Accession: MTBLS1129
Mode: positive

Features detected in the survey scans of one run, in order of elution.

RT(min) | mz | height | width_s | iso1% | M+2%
2.47 | 239.966 | 5.5e3 | 5 | - | -
2.47 | 651.804 | 5.4e3 | 2 | - | -
2.47 | 231.907 | 4.9e3 | 12 | - | -
2.47 | 447.520 | 4.7e3 | 2 | 68 | -
2.48 | 691.368 | 6.1e3 | 2 | 67 | -
2.48 | 458.555 | 1.6e4 | 2 | 82 | -
2.48 | 461.251 | 1.1e4 | 2 | 73 | -
2.48 | 471.537 | 5.1e3 | 2 | - | -
2.48 | 199.188 | 4.5e3 | 135 | - | -
2.48 | 473.901 | 4.0e3 | 2 | - | -
2.48 | 353.653 | 4.0e3 | 2 | - | -
2.49 | 687.331 | 5.9e3 | 3 | 75 | -
2.49 | 301.118 | 5.6e3 | 4 | - | -
2.49 | 663.059 | 3.9e3 | 2 | - | -
2.49 | 384.773 | 9.9e3 | 2 | 53 | -
2.49 | 477.560 | 7.7e3 | 2 | - | -
2.49 | 773.403 | 5.8e3 | 2 | - | -
2.50 | 174.021 | 2.1e4 | 3 | 8 | -
2.50 | 522.290 | 7.1e3 | 2 | - | -
2.50 | 707.321 | 5.6e3 | 2 | 102 | -
2.50 | 126.997 | 4.9e3 | 2 | - | -
2.50 | 520.243 | 2.2e4 | 2 | 68 | -
2.50 | 268.660 | 1.7e4 | 1 | - | -
2.50 | 128.019 | 1.5e4 | 110 | - | -
2.50 | 760.881 | 1.2e4 | 3 | 96 | -
2.50 | 779.852 | 6.4e3 | 2 | 87 | -
2.50 | 771.865 | 5.2e3 | 2 | 88 | -
2.50 | 532.891 | 4.5e3 | 3 | 71 | -
2.50 | 514.918 | 4.4e3 | 2 | 92 | -
2.50 | 257.187 | 3.8e3 | 2 | - | -
2.51 | 465.233 | 6.0e3 | 2 | - | -
2.51 | 222.150 | 4.4e3 | 2 | - | -
2.51 | 344.182 | 1.1e4 | 2 | 16 | -
2.51 | 167.549 | 4.6e3 | 247 | - | -
2.52 | 198.941 | 2.0e4 | 1 | - | -
2.52 | 188.920 | 1.5e4 | 1 | - | -
2.52 | 318.879 | 1.3e4 | 1 | - | -
2.52 | 285.101 | 1.2e4 | 1 | - | -
2.52 | 273.955 | 1.1e4 | 9 | - | -
2.52 | 120.081 | 9.9e3 | 3 | - | -
2.52 | 259.989 | 5.5e3 | 2 | - | -
2.52 | 364.187 | 1.4e4 | 3 | - | -
2.52 | 269.126 | 1.3e4 | 2 | - | -
2.52 | 585.374 | 8.0e3 | 2 | - | -
2.52 | 496.747 | 4.0e3 | 3 | - | -
2.52 | 497.003 | 3.9e3 | 3 | - | -
2.53 | 649.684 | 4.4e3 | 2 | 81 | -
2.53 | 523.234 | 2.6e4 | 2 | 68 | -
2.53 | 765.367 | 2.4e4 | 2 | 77 | -
2.53 | 392.676 | 2.1e4 | 2 | 37 | -
2.53 | 517.913 | 6.1e3 | 2 | 86 | -
2.53 | 535.883 | 5.4e3 | 2 | - | -
2.53 | 402.167 | 4.7e3 | 2 | - | -
2.53 | 784.341 | 4.3e3 | 2 | 81 | -
2.54 | 396.870 | 7.0e3 | 2 | - | -
2.54 | 166.086 | 5.4e3 | 2 | - | -
2.54 | 397.209 | 4.2e3 | 2 | - | -
2.54 | 560.260 | 7.9e3 | 3 | - | -
2.54 | 529.797 | 4.5e3 | 2 | - | -
2.54 | 147.035 | 3.9e3 | 16 | - | -
2.55 | 820.897 | 7.3e3 | 3 | 73 | -
2.55 | 130.160 | 6.3e3 | 3 | - | -
2.55 | 361.155 | 3.7e3 | 2 | - | -
2.56 | 560.586 | 6.2e3 | 3 | 52 | -
2.56 | 415.882 | 5.3e3 | 2 | - | -
2.56 | 327.201 | 2.4e4 | 2 | 16 | -
2.56 | 344.227 | 1.5e4 | 2 | 18 | -
2.56 | 500.263 | 9.7e3 | 2 | - | -
2.56 | 600.113 | 8.8e3 | 2 | - | -
2.56 | 600.316 | 7.0e3 | 2 | - | -
2.56 | 500.097 | 5.9e3 | 2 | 144 | -
2.56 | 599.915 | 5.2e3 | 2 | - | -
2.56 | 600.512 | 5.1e3 | 2 | - | -
2.56 | 500.593 | 4.0e3 | 2 | - | -
2.56 | 365.156 | 3.9e3 | 2 | - | -
2.57 | 481.222 | 7.5e3 | 2 | 60 | -
2.57 | 118.122 | 4.8e3 | 3 | - | -
2.57 | 547.759 | 9.9e3 | 2 | - | -
2.58 | 255.945 | 1.1e4 | 39 | - | -
2.58 | 218.977 | 4.3e3 | 5 | - | -
2.58 | 378.157 | 4.2e3 | 2 | - | -
2.58 | 358.197 | 1.8e4 | 2 | - | -
2.58 | 450.765 | 9.0e3 | 3 | - | -
2.58 | 372.219 | 6.1e3 | 3 | 47 | -
2.58 | 451.260 | 4.6e3 | 1 | - | -
2.59 | 246.170 | 1.9e4 | 2 | - | -
2.59 | 460.242 | 7.9e3 | 2 | - | -
2.59 | 459.988 | 7.7e3 | 2 | - | -
2.59 | 314.593 | 3.8e3 | 1 | - | -
2.60 | 627.997 | 2.5e4 | 2 | - | -
2.60 | 627.832 | 2.4e4 | 3 | 82 | -
2.60 | 583.283 | 1.2e4 | 2 | 56 | -
2.60 | 255.942 | 9.4e3 | 2 | - | -
2.60 | 752.992 | 5.1e3 | 3 | - | -
2.60 | 683.926 | 4.4e3 | 2 | - | -
2.60 | 684.067 | 3.8e3 | 3 | - | -
2.60 | 924.274 | 3.1e4 | 2 | - | -
2.60 | 666.342 | 2.8e4 | 2 | - | -
2.60 | 932.466 | 2.4e4 | 2 | - | -
2.60 | 792.406 | 2.3e4 | 3 | - | -
2.60 | 666.054 | 2.3e4 | 2 | - | -
2.60 | 679.494 | 2.2e4 | 2 | - | -
2.60 | 777.559 | 2.1e4 | 2 | - | -
2.60 | 666.479 | 2.0e4 | 2 | - | -
2.60 | 932.668 | 2.0e4 | 3 | - | -
2.60 | 827.917 | 1.8e4 | 3 | 152 | -
2.60 | 594.436 | 1.7e4 | 2 | - | -
2.60 | 776.721 | 1.6e4 | 2 | 76 | -
2.60 | 538.432 | 1.4e4 | 2 | - | -
2.60 | 594.192 | 1.4e4 | 2 | 64 | -
2.60 | 578.931 | 1.4e4 | 2 | - | -
2.60 | 774.403 | 1.4e4 | 2 | - | -
2.60 | 538.286 | 1.3e4 | 2 | - | -
2.60 | 627.659 | 1.3e4 | 2 | - | -
2.60 | 753.393 | 1.3e4 | 2 | - | -
2.60 | 783.552 | 1.1e4 | 3 | - | -
2.60 | 753.191 | 1.1e4 | 2 | - | -
2.60 | 666.626 | 1.1e4 | 3 | - | -
2.60 | 931.866 | 1.1e4 | 2 | - | -
2.60 | 932.863 | 1.1e4 | 2 | - | -
2.60 | 621.194 | 1.0e4 | 2 | 57 | -
2.60 | 774.727 | 1.0e4 | 3 | - | -
2.60 | 940.053 | 1.0e4 | 3 | - | -
2.60 | 939.855 | 1.0e4 | 2 | - | -
2.60 | 753.591 | 9.2e3 | 2 | - | -
2.60 | 710.503 | 8.6e3 | 3 | - | -
2.60 | 929.074 | 8.5e3 | 2 | - | -
2.60 | 939.665 | 8.3e3 | 3 | - | -
2.60 | 777.892 | 8.1e3 | 2 | - | -
2.60 | 695.361 | 8.0e3 | 3 | - | -
2.60 | 798.400 | 8.0e3 | 2 | - | -
2.60 | 658.839 | 7.8e3 | 2 | 71 | -
2.60 | 798.234 | 7.7e3 | 2 | 86 | -
2.60 | 940.255 | 7.6e3 | 2 | - | -
2.60 | 929.466 | 6.7e3 | 2 | - | -
2.60 | 538.140 | 6.4e3 | 3 | - | -
2.60 | 695.211 | 6.4e3 | 2 | - | -
2.60 | 783.713 | 6.1e3 | 3 | - | -
2.60 | 684.349 | 6.0e3 | 2 | - | -
2.60 | 594.062 | 5.8e3 | 2 | - | -
2.60 | 666.771 | 5.7e3 | 2 | - | -
2.60 | 684.635 | 5.7e3 | 2 | - | -
2.60 | 583.046 | 5.6e3 | 3 | - | -
2.60 | 957.877 | 5.3e3 | 2 | - | -
2.60 | 753.793 | 5.2e3 | 2 | - | -
2.60 | 699.643 | 4.9e3 | 3 | - | -
2.60 | 937.059 | 4.8e3 | 3 | - | -
2.60 | 779.718 | 4.8e3 | 2 | - | -
2.60 | 780.553 | 4.8e3 | 3 | 119 | -
2.60 | 514.049 | 4.5e3 | 2 | - | -
2.60 | 936.456 | 4.5e3 | 2 | - | -
2.60 | 699.789 | 4.3e3 | 2 | - | -
2.60 | 621.072 | 4.1e3 | 2 | - | -
2.60 | 816.089 | 3.9e3 | 2 | - | -
2.60 | 787.067 | 3.9e3 | 2 | - | -
2.60 | 783.881 | 3.9e3 | 2 | - | -
2.60 | 546.791 | 3.9e3 | 3 | - | -
2.60 | 668.618 | 3.9e3 | 1 | - | -
2.60 | 715.506 | 3.9e3 | 3 | - | -
2.61 | 828.091 | 3.0e4 | 2 | - | -
2.61 | 932.265 | 2.9e4 | 2 | - | -
2.61 | 749.389 | 2.8e4 | 2 | - | -
2.61 | 709.794 | 2.8e4 | 2 | - | -
2.61 | 710.222 | 2.7e4 | 2 | - | -
2.61 | 791.904 | 2.5e4 | 3 | 131 | -
2.61 | 587.184 | 2.4e4 | 2 | - | -
2.61 | 587.311 | 2.4e4 | 3 | - | -
2.61 | 932.065 | 2.3e4 | 2 | 28 | -
2.61 | 671.357 | 2.2e4 | 2 | - | -
2.61 | 828.420 | 2.0e4 | 2 | - | -
2.61 | 594.314 | 2.0e4 | 2 | - | -
2.61 | 587.056 | 1.9e4 | 2 | 54 | -
2.61 | 587.435 | 1.8e4 | 3 | - | -
2.61 | 710.361 | 1.7e4 | 2 | - | -
2.61 | 749.724 | 1.6e4 | 2 | - | -
2.61 | 938.888 | 1.5e4 | 2 | - | -
2.61 | 678.779 | 1.5e4 | 3 | 43 | -
2.61 | 562.299 | 1.5e4 | 2 | - | -
2.61 | 939.084 | 1.4e4 | 2 | - | -
2.61 | 783.390 | 1.3e4 | 3 | - | -
2.61 | 594.185 | 1.3e4 | 2 | 68 | -
2.61 | 783.228 | 1.3e4 | 3 | - | -
2.61 | 594.563 | 1.3e4 | 2 | - | -
2.61 | 621.450 | 1.3e4 | 3 | - | -
2.61 | 642.197 | 1.3e4 | 3 | - | -
2.61 | 791.739 | 1.3e4 | 2 | 76 | -
2.61 | 621.318 | 1.2e4 | 3 | - | -
2.61 | 671.494 | 1.2e4 | 2 | - | -
2.61 | 938.682 | 1.2e4 | 2 | - | -
2.61 | 950.486 | 1.1e4 | 3 | - | -
2.61 | 950.286 | 1.1e4 | 2 | - | -
2.61 | 642.912 | 1.0e4 | 3 | - | -
2.61 | 709.653 | 1.0e4 | 3 | 39 | -
2.61 | 993.705 | 9.1e3 | 2 | - | -
2.61 | 827.761 | 9.1e3 | 2 | - | -
2.61 | 939.291 | 9.0e3 | 2 | - | -
2.61 | 899.062 | 8.8e3 | 2 | - | -
2.61 | 538.567 | 8.7e3 | 3 | - | -
2.61 | 665.907 | 8.6e3 | 3 | - | -
2.61 | 950.088 | 8.5e3 | 2 | 43 | -
2.61 | 774.230 | 8.3e3 | 2 | 143 | -
2.61 | 788.901 | 7.8e3 | 2 | - | -
2.61 | 993.505 | 7.3e3 | 2 | - | -
2.61 | 594.814 | 6.6e3 | 3 | - | -
2.61 | 939.476 | 6.5e3 | 2 | - | -
2.61 | 684.493 | 6.3e3 | 2 | - | -
2.61 | 514.273 | 6.0e3 | 2 | - | -
2.61 | 780.716 | 5.9e3 | 3 | - | -
2.61 | 779.556 | 5.9e3 | 2 | 73 | -
2.61 | 587.681 | 5.8e3 | 2 | - | -
2.61 | 834.250 | 5.8e3 | 1 | 111 | -
2.61 | 993.293 | 5.7e3 | 2 | - | -
2.61 | 950.889 | 5.6e3 | 2 | - | -
2.61 | 834.416 | 5.5e3 | 2 | 61 | -
2.61 | 664.060 | 5.4e3 | 2 | - | -
2.61 | 993.897 | 5.4e3 | 1 | - | -
2.61 | 452.731 | 5.2e3 | 3 | 54 | -
2.61 | 715.362 | 5.0e3 | 2 | - | -
2.61 | 798.732 | 5.0e3 | 3 | - | -
2.61 | 676.340 | 4.9e3 | 3 | - | -
2.61 | 936.667 | 4.8e3 | 3 | - | -
2.61 | 755.886 | 4.8e3 | 2 | - | -
2.61 | 551.293 | 4.8e3 | 2 | - | -
2.61 | 946.666 | 4.7e3 | 2 | - | -
2.61 | 684.213 | 4.5e3 | 2 | - | -
2.61 | 929.667 | 4.4e3 | 2 | - | -
2.61 | 619.319 | 4.3e3 | 2 | - | -
2.61 | 715.647 | 4.2e3 | 1 | - | -
2.61 | 715.792 | 4.2e3 | 1 | - | -
2.61 | 947.649 | 4.2e3 | 2 | - | -
2.61 | 781.053 | 4.1e3 | 2 | - | -
2.61 | 789.553 | 3.9e3 | 2 | - | -
2.61 | 958.079 | 3.9e3 | 1 | - | -
2.61 | 697.361 | 3.8e3 | 2 | - | -
2.61 | 642.623 | 2.7e4 | 2 | - | -
2.61 | 791.911 | 2.7e4 | 3 | 125 | -
2.61 | 642.341 | 2.4e4 | 2 | - | -
2.61 | 749.225 | 2.0e4 | 2 | 122 | -
2.61 | 642.769 | 1.9e4 | 2 | - | -
2.61 | 670.637 | 1.7e4 | 2 | - | -
2.61 | 587.441 | 1.5e4 | 2 | - | -
2.61 | 562.420 | 1.3e4 | 2 | - | -
2.61 | 792.571 | 1.3e4 | 3 | - | -
2.61 | 782.235 | 1.2e4 | 2 | - | -
2.61 | 562.169 | 1.1e4 | 3 | - | -
2.61 | 749.052 | 9.9e3 | 2 | 50 | -
2.61 | 562.555 | 8.9e3 | 3 | - | -
2.61 | 899.267 | 8.4e3 | 2 | - | -
2.61 | 898.865 | 7.9e3 | 3 | - | -
2.61 | 929.279 | 7.3e3 | 3 | - | -
2.61 | 788.732 | 6.0e3 | 2 | 138 | -
2.61 | 695.504 | 5.9e3 | 3 | - | -
2.61 | 899.462 | 5.3e3 | 2 | - | -
2.61 | 643.050 | 5.3e3 | 2 | - | -
2.61 | 946.471 | 4.9e3 | 3 | - | -
2.61 | 789.230 | 4.8e3 | 2 | - | -
2.61 | 811.085 | 4.6e3 | 2 | 84 | -
2.61 | 668.342 | 4.1e3 | 2 | - | -
2.62 | 710.368 | 1.6e4 | 3 | - | -
2.62 | 448.188 | 1.1e4 | 2 | 72 | -
2.62 | 562.547 | 8.3e3 | 2 | - | -
2.63 | 575.341 | 2.4e4 | 2 | 24 | -
2.63 | 608.314 | 1.1e4 | 2 | 68 | -
2.63 | 457.251 | 8.2e3 | 2 | - | -
2.63 | 476.772 | 5.1e3 | 1 | - | -
2.63 | 566.051 | 2.5e4 | 3 | - | -
2.63 | 456.848 | 2.1e4 | 2 | - | -
2.63 | 566.175 | 1.9e4 | 3 | - | -
2.63 | 456.647 | 1.6e4 | 2 | - | -
2.63 | 457.048 | 1.5e4 | 2 | - | -
2.63 | 570.804 | 1.4e4 | 2 | - | -
2.63 | 475.989 | 1.2e4 | 2 | 60 | -
2.63 | 570.554 | 1.1e4 | 2 | - | -
2.63 | 904.871 | 1.1e4 | 2 | - | -
2.63 | 586.331 | 9.5e3 | 2 | - | -
2.63 | 634.312 | 8.6e3 | 3 | 98 | -
2.63 | 904.674 | 8.0e3 | 2 | - | -
2.63 | 597.318 | 6.8e3 | 2 | 64 | -
2.63 | 760.724 | 6.4e3 | 2 | - | -
2.63 | 566.428 | 6.2e3 | 2 | - | -
2.63 | 760.559 | 5.2e3 | 3 | 74 | -
2.63 | 613.048 | 4.4e3 | 2 | - | -
2.63 | 652.051 | 3.9e3 | 2 | - | -
2.63 | 790.241 | 3.9e3 | 2 | - | -
2.64 | 646.487 | 3.1e4 | 2 | - | -
2.64 | 754.230 | 3.0e4 | 2 | - | -
2.64 | 565.803 | 2.5e4 | 2 | 47 | -
2.64 | 646.916 | 2.4e4 | 2 | - | -
2.64 | 754.065 | 2.3e4 | 2 | 114 | -
2.64 | 754.564 | 1.8e4 | 2 | - | -
2.64 | 647.056 | 1.4e4 | 2 | - | -
2.64 | 646.342 | 1.3e4 | 2 | - | -
2.64 | 753.898 | 1.1e4 | 2 | 54 | -
2.64 | 733.844 | 1.0e4 | 2 | 73 | -
2.64 | 565.676 | 9.7e3 | 2 | - | -
2.64 | 905.067 | 9.4e3 | 2 | - | -
2.64 | 320.122 | 5.9e3 | 2 | - | -
2.64 | 905.273 | 5.8e3 | 2 | - | -
2.64 | 760.400 | 5.7e3 | 2 | 71 | -
2.64 | 609.522 | 5.5e3 | 3 | - | -
2.64 | 677.349 | 5.3e3 | 3 | - | -
2.64 | 677.501 | 4.9e3 | 3 | - | -
2.64 | 236.999 | 4.7e3 | 15 | - | -
2.64 | 435.661 | 4.5e3 | 2 | - | -
2.64 | 790.416 | 4.0e3 | 3 | - | -
2.64 | 904.471 | 3.9e3 | 2 | - | -
2.64 | 177.138 | 3.9e3 | 5 | - | -
2.64 | 609.121 | 3.9e3 | 2 | - | -
2.64 | 912.461 | 3.8e3 | 2 | - | -
2.64 | 507.936 | 1.1e4 | 2 | 48 | -
2.64 | 508.102 | 9.3e3 | 2 | - | -
2.64 | 246.170 | 7.8e3 | 1 | - | -
2.64 | 279.092 | 7.6e3 | 12 | 20 | -
2.65 | 390.802 | 2.2e4 | 2 | - | -
2.65 | 390.600 | 1.9e4 | 1 | - | -
2.65 | 391.003 | 1.4e4 | 2 | - | -
2.65 | 488.253 | 1.3e4 | 2 | - | -
2.65 | 488.000 | 1.2e4 | 2 | 62 | -
2.65 | 325.837 | 8.5e3 | 3 | - | -
2.65 | 272.933 | 6.4e3 | 15 | - | -
2.65 | 350.110 | 5.8e3 | 2 | - | -
2.65 | 650.331 | 4.0e3 | 3 | 96 | -
2.65 | 325.673 | 8.0e3 | 2 | 84 | -
2.66 | 594.108 | 1.5e4 | 2 | - | -
2.66 | 571.298 | 1.1e4 | 3 | - | -
2.66 | 571.501 | 7.7e3 | 2 | - | -
2.66 | 495.093 | 4.6e3 | 2 | 74 | -
2.66 | 594.506 | 4.0e3 | 2 | - | -
2.67 | 388.255 | 2.3e4 | 2 | 16 | -
2.67 | 593.907 | 1.6e4 | 2 | - | -
2.67 | 571.101 | 1.5e4 | 2 | - | -
2.67 | 371.227 | 1.3e4 | 2 | - | -
2.67 | 593.707 | 1.1e4 | 2 | - | -
2.67 | 742.133 | 6.8e3 | 2 | - | -
2.67 | 713.615 | 6.0e3 | 2 | 49 | -
2.67 | 742.385 | 5.4e3 | 2 | - | -
2.67 | 476.084 | 4.2e3 | 2 | 63 | -
2.67 | 570.899 | 7.6e3 | 2 | - | -
2.67 | 727.877 | 6.4e3 | 3 | - | -
2.67 | 368.697 | 5.8e3 | 2 | 40 | -
2.67 | 713.370 | 4.5e3 | 2 | 102 | -
2.68 | 584.974 | 6.4e3 | 2 | 60 | -
2.68 | 493.748 | 5.1e3 | 2 | - | -
2.68 | 585.136 | 4.9e3 | 3 | - | -
2.68 | 701.964 | 4.6e3 | 2 | - | -
2.68 | 701.765 | 4.4e3 | 2 | - | -
2.68 | 658.334 | 4.2e3 | 2 | - | -
2.68 | 728.209 | 1.7e4 | 2 | - | -
2.68 | 624.329 | 1.2e4 | 3 | - | -
2.68 | 728.042 | 1.2e4 | 3 | 114 | -
2.68 | 624.471 | 1.1e4 | 3 | - | -
2.68 | 624.187 | 9.1e3 | 2 | - | -
2.68 | 728.547 | 8.5e3 | 2 | - | -
2.68 | 624.615 | 6.9e3 | 3 | - | -
2.68 | 873.656 | 5.7e3 | 3 | - | -
2.68 | 624.045 | 5.5e3 | 2 | - | -
2.68 | 606.829 | 5.3e3 | 3 | - | -
2.68 | 494.002 | 5.1e3 | 2 | - | -
2.68 | 873.448 | 4.5e3 | 3 | - | -
2.68 | 257.975 | 4.4e3 | 3 | - | -
2.68 | 873.851 | 4.3e3 | 3 | - | -
2.68 | 624.760 | 4.0e3 | 2 | - | -
2.69 | 417.453 | 2.3e4 | 2 | 43 | -
2.69 | 272.186 | 1.7e4 | 2 | - | -
2.69 | 814.917 | 1.4e4 | 2 | 80 | -
2.69 | 377.146 | 1.3e4 | 2 | - | -
2.69 | 399.128 | 8.4e3 | 2 | - | -
2.69 | 672.349 | 5.5e3 | 2 | 69 | -
2.69 | 236.999 | 4.8e3 | 12 | - | -
2.69 | 336.192 | 4.2e3 | 2 | - | -
2.69 | 418.205 | 4.1e3 | 2 | - | -
2.69 | 417.702 | 1.8e4 | 2 | - | -
2.69 | 556.264 | 1.3e4 | 2 | 82 | -
2.69 | 537.949 | 6.0e3 | 2 | 67 | -
2.69 | 450.503 | 4.7e3 | 3 | - | -
2.69 | 617.361 | 4.3e3 | 2 | 43 | -
2.70 | 215.125 | 8.2e3 | 3 | - | -
2.70 | 766.767 | 1.2e4 | 3 | - | -
2.70 | 541.286 | 8.7e3 | 2 | 58 | -
2.70 | 766.960 | 7.6e3 | 2 | - | -
2.70 | 787.367 | 7.5e3 | 2 | 58 | -
2.70 | 957.948 | 7.4e3 | 2 | - | -
2.70 | 830.399 | 6.0e3 | 2 | - | -
2.70 | 830.204 | 5.5e3 | 2 | - | -
2.70 | 330.204 | 5.4e3 | 2 | - | -
2.70 | 787.117 | 5.1e3 | 2 | - | -
2.70 | 257.979 | 5.0e3 | 10 | - | -
2.70 | 630.096 | 4.5e3 | 2 | - | -
2.70 | 774.148 | 4.4e3 | 2 | - | -
2.70 | 793.376 | 4.3e3 | 3 | - | -
2.70 | 446.234 | 4.0e3 | 3 | 50 | -
2.70 | 630.304 | 3.8e3 | 3 | - | -
2.71 | 948.212 | 2.9e4 | 2 | 95 | -
2.71 | 758.573 | 2.8e4 | 2 | 67 | -
2.71 | 777.638 | 2.4e4 | 3 | 46 | -
2.71 | 948.960 | 1.8e4 | 2 | - | -
2.71 | 766.563 | 1.7e4 | 2 | - | -
2.71 | 947.960 | 1.3e4 | 2 | - | -
2.71 | 766.359 | 1.3e4 | 2 | - | -
2.71 | 147.091 | 1.2e4 | 4 | 12 | -
